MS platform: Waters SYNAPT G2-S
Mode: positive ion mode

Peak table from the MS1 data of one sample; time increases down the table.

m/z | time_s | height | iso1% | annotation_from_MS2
217.032 | 376 | 4.7e3 | - |
527.244 | 376 | 3.9e3 | - |
322.199 | 376 | 3.7e3 | - |
237.148 | 376 | 3.6e3 | - |
334.199 | 376 | 2.3e3 | - |
233.153 | 376 | 2.3e3 | - |
462.268 | 376 | 2.2e3 | - |
107.086 | 376 | 2.1e3 | - |
457.204 | 381 | 4.7e4 | 19 |
411.162 | 381 | 3.9e4 | 18 |
358.259 | 381 | 1.3e4 | - |
235.131 | 381 | 1.2e4 | - |
223.170 | 381 | 9.7e3 | 16 |
332.183 | 381 | 7.8e3 | - |
297.167 | 381 | 6.4e3 | - |
205.159 | 381 | 5.1e3 | - |
195.138 | 381 | 4.9e3 | - |
301.183 | 381 | 4.5e3 | - |
281.136 | 381 | 4.4e3 | - |
281.173 | 381 | 4.2e3 | - |
409.146 | 381 | 3.9e3 | 23 |
399.201 | 381 | 3.7e3 | - |
187.148 | 381 | 3.3e3 | - |
159.117 | 381 | 2.9e3 | - |
433.144 | 381 | 2.7e3 | - |
177.128 | 381 | 2.6e3 | - |
149.133 | 381 | 2.3e3 | - |
338.139 | 381 | 2.3e3 | - |
455.224 | 381 | 2.2e3 | - |
478.173 | 381 | 2.2e3 | - |
325.128 | 381 | 2.2e3 | - |
288.159 | 385 | 4.5e4 | - | C17H22NO3+
365.120 | 385 | 4.3e4 | - |
505.240 | 385 | 2.7e4 | 29 |
493.167 | 385 | 1.6e4 | - |
199.022 | 385 | 1.1e4 | - |
149.096 | 385 | 9.3e3 | - |
253.195 | 385 | 9.1e3 | - |
121.102 | 385 | 7.6e3 | - |
237.110 | 385 | 6.0e3 | - |
310.142 | 385 | 5.5e3 | - |
133.102 | 385 | 4.0e3 | - |
245.153 | 385 | 3.1e3 | - |
233.116 | 385 | 3.1e3 | - |
167.107 | 385 | 2.9e3 | - |
254.199 | 385 | 2.7e3 | - |
295.152 | 385 | 2.4e3 | - |
401.214 | 385 | 2.3e3 | - |
367.136 | 389 | 5.5e4 | 17 |
327.144 | 389 | 1.8e4 | - |
123.117 | 389 | 1.3e4 | - |
289.218 | 389 | 8.1e3 | - |
389.119 | 389 | 6.8e3 | - |
204.087 | 389 | 5.4e3 | - |
151.112 | 389 | 5.3e3 | - |
172.977 | 389 | 2.4e3 | - |
267.122 | 393 | 4.7e4 | - |
287.200 | 393 | 1.8e4 | - |
354.227 | 393 | 9.1e3 | - |
503.225 | 393 | 7.6e3 | - |
253.143 | 393 | 6.6e3 | 16 |
165.091 | 393 | 6.3e3 | - |
351.140 | 393 | 6.2e3 | - |
413.178 | 393 | 5.8e3 | 20 |
293.136 | 393 | 4.4e3 | - |
191.106 | 393 | 3.9e3 | - |
549.265 | 393 | 3.4e3 | 25 |
481.204 | 393 | 2.6e3 | - |
119.086 | 393 | 2.3e3 | - |
177.165 | 393 | 2.3e3 | - |
354.100 | 398 | 2.5e4 | - |
529.262 | 398 | 2.0e4 | - |
274.144 | 398 | 1.4e4 | - |
400.269 | 398 | 6.9e3 | - |
412.284 | 398 | 6.5e3 | - |
265.141 | 398 | 6.3e3 | - |
296.126 | 398 | 5.5e3 | - |
344.243 | 398 | 5.0e3 | - |
277.216 | 398 | 4.5e3 | - |
275.164 | 398 | 4.0e3 | - |
535.250 | 398 | 3.7e3 | - |
153.128 | 398 | 3.6e3 | - |
135.117 | 398 | 3.1e3 | - |
453.173 | 398 | 3.0e3 | - |
381.190 | 398 | 3.0e3 | - |
425.178 | 398 | 2.9e3 | - |
391.208 | 398 | 2.5e3 | - |
356.243 | 402 | 6.2e4 | 20 |
448.306 | 402 | 9.9e3 | - |
353.157 | 402 | 6.3e3 | - |
483.220 | 402 | 4.3e3 | - |
415.193 | 402 | 2.9e3 | - |
511.251 | 402 | 2.7e3 | - |
355.263 | 405 | 1.7e4 | 31 |
373.274 | 405 | 1.1e4 | - |
437.215 | 405 | 8.4e3 | - |
451.194 | 405 | 4.6e3 | 21 |
147.117 | 405 | 3.0e3 | - |
437.178 | 405 | 2.6e3 | - |
319.152 | 405 | 2.2e3 | - |
314.233 | 410 | 6.1e5 | 16 |
213.147 | 410 | 1.3e4 | - |
439.194 | 410 | 7.4e3 | 27 |
277.142 | 410 | 6.9e3 | - |
428.279 | 410 | 3.8e3 | - |
446.290 | 410 | 3.4e3 | - |
635.339 | 410 | 2.2e3 | - |
338.233 | 413 | 5.3e4 | - |
412.285 | 413 | 2.7e4 | 23 |
591.313 | 413 | 1.3e4 | - |
219.175 | 413 | 9.9e3 | - |
391.136 | 413 | 7.5e3 | - |
337.253 | 413 | 4.3e3 | - |
165.092 | 413 | 4.3e3 | - |
521.272 | 413 | 3.1e3 | - |
465.209 | 413 | 2.1e3 | - |
358.259 | 418 | 7.9e4 | 24 |
441.209 | 418 | 4.8e4 | - |
257.227 | 418 | 2.2e4 | - |
430.295 | 418 | 7.8e3 | 40 |
369.152 | 418 | 6.2e3 | - |
457.182 | 418 | 5.6e3 | - |
265.179 | 418 | 5.2e3 | - |
189.164 | 418 | 4.8e3 | - |
453.174 | 418 | 4.8e3 | - |
382.259 | 418 | 4.1e3 | - |
161.133 | 418 | 3.9e3 | - |
257.157 | 418 | 3.3e3 | - |
413.266 | 418 | 3.3e3 | 27 |
179.144 | 418 | 3.3e3 | - |
443.217 | 418 | 3.3e3 | - |
207.175 | 418 | 3.1e3 | - |
323.183 | 418 | 2.6e3 | - |
365.195 | 418 | 2.6e3 | - |
463.193 | 418 | 2.5e3 | - |
137.133 | 418 | 2.5e3 | - |
209.118 | 422 | 8.5e4 | - |
415.304 | 422 | 4.2e4 | - |
261.110 | 422 | 9.8e3 | - |
339.268 | 422 | 7.3e3 | 24 |
318.209 | 422 | 4.3e3 | - |
317.251 | 422 | 3.0e3 | - |
223.133 | 422 | 2.9e3 | - |
321.258 | 422 | 2.7e3 | - |
467.152 | 427 | 1.1e5 | 19 |
328.249 | 427 | 9.8e4 | - |
437.215 | 427 | 2.8e4 | - |
489.246 | 427 | 2.7e4 | - |
255.211 | 427 | 2.4e4 | - |
251.128 | 427 | 1.7e4 | - |
367.139 | 427 | 7.4e3 | - |
393.152 | 427 | 5.4e3 | - |
203.180 | 427 | 4.4e3 | - |
340.249 | 427 | 4.1e3 | - |
523.250 | 427 | 3.0e3 | - |
353.248 | 430 | 5.6e3 | - |
344.189 | 430 | 3.3e3 | - |
523.287 | 430 | 2.1e3 | - |
414.301 | 434 | 1.6e5 | - |
384.274 | 434 | 5.2e3 | - |
163.149 | 434 | 3.0e3 | - |
483.252 | 434 | 2.2e3 | - |
355.264 | 438 | 1.4e4 | - |
513.268 | 438 | 5.5e3 | - |
443.225 | 438 | 2.2e3 | - |
342.264 | 442 | 8.6e3 | - |
357.279 | 442 | 5.9e3 | - |
455.224 | 442 | 3.0e3 | - |
419.204 | 447 | 2.2e3 | - |
416.316 | 450 | 5.9e4 | 27 | C26H42NO3+
477.210 | 450 | 9.0e3 | - |
341.284 | 450 | 4.3e3 | - |
493.277 | 458 | 3.1e3 | 27 |
449.251 | 458 | 2.7e3 | 22 |
398.242 | 467 | 1.2e4 | - |
285.204 | 483 | 9.1e3 | - |
141.984 | 483 | 2.5e3 | - |
337.235 | 486 | 2.6e3 | - |
337.105 | 490 | 2.0e4 | - |
359.241 | 494 | 2.0e4 | 20 |
139.988 | 494 | 6.3e3 | - |
100.957 | 498 | 3.5e3 | - |
115.965 | 498 | 2.9e3 | - |
332.331 | 506 | 6.9e3 | 30 |
365.136 | 522 | 5.2e4 | 20 |
124.965 | 522 | 2.6e3 | - |
610.356 | 526 | 3.1e3 | - |
565.995 | 530 | 2.2e4 | 91 |
335.125 | 530 | 8.4e3 | - |
522.304 | 530 | 7.8e3 | - |
579.353 | 530 | 6.1e3 | - |
351.099 | 530 | 5.5e3 | - |
779.446 | 530 | 4.8e3 | - |
527.292 | 530 | 4.7e3 | - |
683.406 | 534 | 3.3e4 | - |
713.406 | 534 | 2.0e4 | 38 |
691.394 | 534 | 1.8e4 | - |
661.394 | 534 | 1.5e4 | - |
735.419 | 534 | 1.3e4 | - |
749.445 | 534 | 1.1e4 | 75 |
478.278 | 534 | 8.4e3 | - |
639.378 | 534 | 5.0e3 | 40 |
573.341 | 539 | 2.4e4 | - |
529.315 | 539 | 1.5e4 | - |
581.331 | 539 | 1.5e4 | - |
559.315 | 539 | 1.2e4 | - |
595.857 | 539 | 1.1e4 | - |
617.367 | 539 | 8.4e3 | 66 |
647.367 | 539 | 3.1e3 | - |
463.276 | 542 | 3.4e4 | - |
485.289 | 542 | 2.3e4 | - |
727.459 | 546 | 5.6e4 | 37 |
771.485 | 546 | 3.4e4 | 45 |
743.433 | 546 | 1.9e4 | - |
815.511 | 546 | 1.1e4 | - |
639.406 | 546 | 9.5e3 | - |
507.328 | 551 | 1.5e4 | - |
595.380 | 551 | 4.4e3 | - |
313.214 | 551 | 3.2e3 | - |
363.251 | 554 | 2.8e3 | - |
341.266 | 567 | 5.3e4 | 17 |
297.240 | 567 | 3.4e4 | 16 |
385.293 | 567 | 3.1e4 | - |
429.319 | 567 | 1.9e4 | - |
357.240 | 567 | 5.4e3 | - |
473.345 | 567 | 3.2e3 | - |
311.127 | 567 | 3.0e3 | 11 |
144.102 | 571 | 4.8e3 | - |
184.889 | 571 | 2.4e3 | - |
311.256 | 579 | 5.9e4 | 17 |
355.282 | 579 | 1.9e4 | 21 |
256.264 | 579 | 1.0e4 | - |
327.230 | 579 | 4.8e3 | - |
371.256 | 579 | 3.0e3 | - |
443.334 | 582 | 4.8e3 | - |
399.307 | 582 | 4.2e3 | 18 |
337.235 | 582 | 3.9e3 | - |
282.222 | 587 | 4.8e3 | 31 |
173.079 | 587 | 3.9e3 | - |
550.628 | 591 | 9.2e3 | - |
170.097 | 591 | 7.1e3 | 19 |
325.272 | 595 | 1.2e4 | - |
369.297 | 595 | 4.7e3 | 21 |
217.105 | 595 | 3.9e3 | - |
317.121 | 595 | 2.6e3 | - |
413.323 | 599 | 3.2e3 | - |
457.348 | 599 | 3.0e3 | - |
279.093 | 607 | 2.5e3 | - |
273.094 | 615 | 2.2e3 | 16 |
429.240 | 635 | 1.5e4 | 24 |
413.266 | 635 | 1.4e4 | 25 |
393.298 | 638 | 2.7e3 | - |
215.126 | 643 | 2.6e3 | - |
229.141 | 647 | 4.2e3 | - |
610.184 | 651 | 1.2e4 | 47 |
631.113 | 651 | 6.3e3 | 52 |
638.215 | 651 | 2.4e3 | - |
457.271 | 658 | 2.8e3 | - |
441.297 | 658 | 2.2e3 | 32 |
553.368 | 683 | 6.0e4 | 31 |
537.394 | 683 | 3.5e4 | 31 |
701.408 | 683 | 3.9e3 | - |
557.094 | 766 | 9.5e3 | 51 |
536.164 | 766 | 4.1e3 | 47 |
124.087 | 790 | 2.0e4 | 8 |
247.167 | 790 | 3.1e3 | - |
103.956 | 794 | 7.7e3 | - |
102.128 | 794 | 5.8e3 | - |
144.983 | 794 | 4.2e3 | - |
105.954 | 794 | 3.8e3 | - |
274.873 | 797 | 4.0e3 | - |
165.114 | 797 | 3.1e3 | - |
128.144 | 797 | 3.1e3 | - |
125.083 | 797 | 2.9e3 | - |
230.141 | 802 | 1.1e4 | - |
194.118 | 802 | 4.6e3 | - |
734.808 | 802 | 3.4e3 | - |
163.098 | 802 | 2.6e3 | - |
139.988 | 806 | 1.7e5 | - |
184.885 | 810 | 5.0e3 | - |
122.965 | 810 | 3.0e3 | - |
108.962 | 810 | 2.9e3 | - |
156.890 | 810 | 2.4e3 | - |
113.964 | 822 | 2.2e4 | - |
141.959 | 822 | 7.0e3 | - |
137.988 | 825 | 2.1e4 | 8 |
142.967 | 825 | 3.9e3 | - |
262.858 | 825 | 3.0e3 | - |
131.951 | 825 | 2.2e3 | - |
190.933 | 830 | 8.3e3 | - |
126.972 | 830 | 5.8e3 | - |
158.963 | 830 | 4.6e3 | - |
117.935 | 830 | 4.0e3 | - |
191.941 | 830 | 3.5e3 | - |
208.944 | 830 | 3.3e3 | - |
114.972 | 830 | 3.3e3 | - |
172.978 | 830 | 2.2e3 | - |
130.967 | 834 | 3.3e3 | - |
192.949 | 834 | 2.3e3 | - |
112.956 | 838 | 3.6e3 | - |
